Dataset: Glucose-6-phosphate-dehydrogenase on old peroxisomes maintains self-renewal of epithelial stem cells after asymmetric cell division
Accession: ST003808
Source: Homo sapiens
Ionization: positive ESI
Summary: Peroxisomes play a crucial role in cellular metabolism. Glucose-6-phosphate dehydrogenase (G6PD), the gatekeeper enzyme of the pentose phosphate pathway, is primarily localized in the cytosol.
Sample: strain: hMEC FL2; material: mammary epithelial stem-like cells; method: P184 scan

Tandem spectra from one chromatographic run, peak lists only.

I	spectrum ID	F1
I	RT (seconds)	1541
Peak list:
704.4000 (356)
705.7000 (318)
732.6000 (398)
733.5000 (517)
746.5000 (337)
754.6000 (385)
758.7000 (683)
760.7000 (1000)
761.9000 (337)
763.0000 (336)
763.6000 (326)
786.7000 (532)
790.1000 (378)
813.5000 (340)
842.0000 (418)
928.4000 (436)
955.0000 (501)
997.0000 (376)

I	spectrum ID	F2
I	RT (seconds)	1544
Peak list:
529.5000 (288)
732.5000 (590)
733.5000 (521)
739.7000 (329)
753.2000 (307)
757.8000 (312)
758.8000 (983)
759.8000 (396)
761.0000 (1000)
761.8000 (300)
782.3000 (314)
786.7000 (481)
787.8000 (340)
788.9000 (378)
790.1000 (534)
815.8000 (376)
945.2000 (368)
957.2000 (283)

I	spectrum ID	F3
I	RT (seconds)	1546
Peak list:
648.8000 (499)
732.6000 (1000)
747.7000 (493)
753.9000 (474)
758.8000 (690)
761.0000 (965)
762.2000 (838)
786.7000 (523)
787.9000 (794)
797.6000 (406)
815.4000 (433)
816.5000 (486)
817.0000 (395)
841.0000 (415)
903.7000 (512)
926.7000 (507)
980.6000 (409)
984.7000 (499)

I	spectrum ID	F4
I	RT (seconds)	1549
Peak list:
690.4000 (396)
703.5000 (412)
707.8000 (379)
733.0000 (473)
733.7000 (465)
752.8000 (490)
754.8000 (468)
758.9000 (587)
760.6000 (673)
762.3000 (1000)
786.6000 (635)
787.9000 (484)
788.6000 (375)
803.9000 (479)
811.7000 (481)
984.0000 (519)
986.3000 (419)
999.5000 (385)

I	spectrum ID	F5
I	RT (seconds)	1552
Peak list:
703.8000 (335)
749.0000 (380)
750.0000 (342)
754.9000 (356)
758.9000 (662)
759.6000 (468)
761.0000 (1000)
761.9000 (693)
763.1000 (348)
785.8000 (348)
786.7000 (336)
790.7000 (407)
808.5000 (342)
929.0000 (404)
955.6000 (332)
958.4000 (354)
983.8000 (349)
985.2000 (350)

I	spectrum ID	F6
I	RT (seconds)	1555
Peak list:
628.2000 (228)
732.4000 (333)
732.9000 (316)
737.6000 (288)
739.7000 (275)
745.2000 (259)
752.6000 (229)
758.9000 (296)
759.8000 (407)
760.8000 (880)
762.0000 (291)
772.7000 (253)
775.6000 (242)
787.0000 (1000)
789.5000 (211)
790.7000 (364)
901.6000 (279)
982.9000 (266)

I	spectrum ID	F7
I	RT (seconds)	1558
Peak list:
425.5000 (280)
563.1000 (232)
732.4000 (422)
739.9000 (274)
746.5000 (261)
748.7000 (214)
759.1000 (248)
760.8000 (611)
762.0000 (204)
786.9000 (1000)
789.0000 (263)
872.4000 (264)
884.6000 (200)
943.3000 (244)
957.2000 (248)
968.5000 (217)
986.3000 (256)
998.2000 (235)

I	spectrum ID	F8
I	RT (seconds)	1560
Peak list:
442.8000 (263)
703.5000 (256)
732.6000 (430)
733.9000 (296)
735.8000 (280)
758.8000 (410)
760.4000 (275)
760.9000 (1000)
761.6000 (344)
762.5000 (303)
782.9000 (287)
786.9000 (403)
787.8000 (258)
816.8000 (297)
900.7000 (267)
901.1000 (260)
955.8000 (281)
985.0000 (251)

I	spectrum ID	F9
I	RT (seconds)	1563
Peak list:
703.9000 (702)
704.8000 (433)
706.7000 (492)
732.3000 (589)
732.8000 (547)
733.9000 (1000)
746.4000 (458)
747.5000 (485)
758.6000 (490)
760.7000 (902)
761.2000 (538)
761.7000 (804)
762.5000 (710)
787.9000 (671)
800.9000 (478)
802.0000 (452)
813.5000 (527)
954.7000 (586)

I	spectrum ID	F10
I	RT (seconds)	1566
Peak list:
529.6000 (616)
622.1000 (322)
703.9000 (506)
732.5000 (274)
734.5000 (527)
748.6000 (340)
758.4000 (362)
759.0000 (375)
759.9000 (1000)
760.6000 (823)
761.7000 (337)
763.0000 (324)
787.3000 (290)
788.0000 (615)
815.5000 (329)
841.6000 (335)
929.3000 (340)
956.2000 (337)

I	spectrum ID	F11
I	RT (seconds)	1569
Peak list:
529.6000 (485)
678.8000 (483)
702.0000 (480)
703.8000 (397)
720.9000 (527)
722.0000 (418)
732.4000 (518)
732.9000 (489)
734.5000 (566)
735.9000 (401)
759.9000 (1000)
760.4000 (538)
786.5000 (450)
788.0000 (771)
788.7000 (494)
789.8000 (398)
903.0000 (449)
928.9000 (357)

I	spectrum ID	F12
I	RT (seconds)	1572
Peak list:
589.3000 (442)
732.5000 (565)
747.1000 (274)
753.8000 (281)
755.1000 (390)
758.5000 (970)
760.7000 (384)
761.7000 (428)
762.5000 (265)
787.0000 (1000)
788.0000 (621)
813.5000 (427)
956.9000 (385)
980.9000 (580)
982.8000 (291)
983.3000 (556)
983.9000 (289)
984.7000 (367)
